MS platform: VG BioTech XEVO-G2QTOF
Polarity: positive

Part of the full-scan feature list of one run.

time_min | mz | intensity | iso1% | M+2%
10.15 | 154.967 | 3.4e2 | - | -
10.15 | 149.988 | 2.7e2 | - | -
10.16 | 182.984 | 5.3e2 | - | -
10.16 | 126.973 | 2.9e2 | - | -
10.16 | 496.341 | 3.7e2 | - | -
10.17 | 113.017 | 6.5e2 | - | -
10.17 | 143.960 | 2.8e2 | - | -
10.17 | 182.969 | 2.7e2 | - | -
10.17 | 112.521 | 2.9e2 | - | -
10.17 | 154.970 | 2.6e2 | - | -
10.18 | 195.994 | 5.8e2 | 15 | -
10.18 | 186.984 | 5.5e2 | - | -
10.18 | 154.988 | 2.8e2 | - | -
10.18 | 182.989 | 4.2e2 | - | -
10.18 | 156.991 | 3.0e2 | - | -
10.18 | 131.532 | 2.8e2 | - | -
10.18 | 140.993 | 2.7e2 | - | -
10.19 | 182.986 | 4.2e2 | - | -
10.19 | 186.979 | 3.8e2 | - | -
10.19 | 154.992 | 2.8e2 | - | -
10.19 | 182.962 | 6.2e2 | - | -
10.19 | 141.959 | 3.9e2 | - | -
10.19 | 186.983 | 5.6e2 | - | -
10.19 | 223.993 | 3.6e2 | - | -
10.20 | 186.957 | 4.6e2 | - | -
10.23 | 114.017 | 3.3e2 | - | -
10.23 | 158.004 | 2.6e2 | - | -
10.23 | 126.971 | 2.8e2 | - | -
10.23 | 657.222 | 3.5e2 | 38 | -
10.23 | 154.967 | 3.2e2 | - | -
10.24 | 109.522 | 3.1e2 | - | -
10.24 | 129.053 | 3.4e2 | - | -
10.24 | 259.189 | 3.3e2 | - | -
10.25 | 126.976 | 3.0e2 | - | -
10.25 | 140.993 | 4.2e2 | - | -
10.25 | 182.989 | 3.6e2 | - | -
10.26 | 112.518 | 6.5e2 | - | -
10.26 | 110.521 | 3.0e2 | - | -
10.26 | 259.192 | 4.1e2 | - | -
10.26 | 131.534 | 3.6e2 | - | -
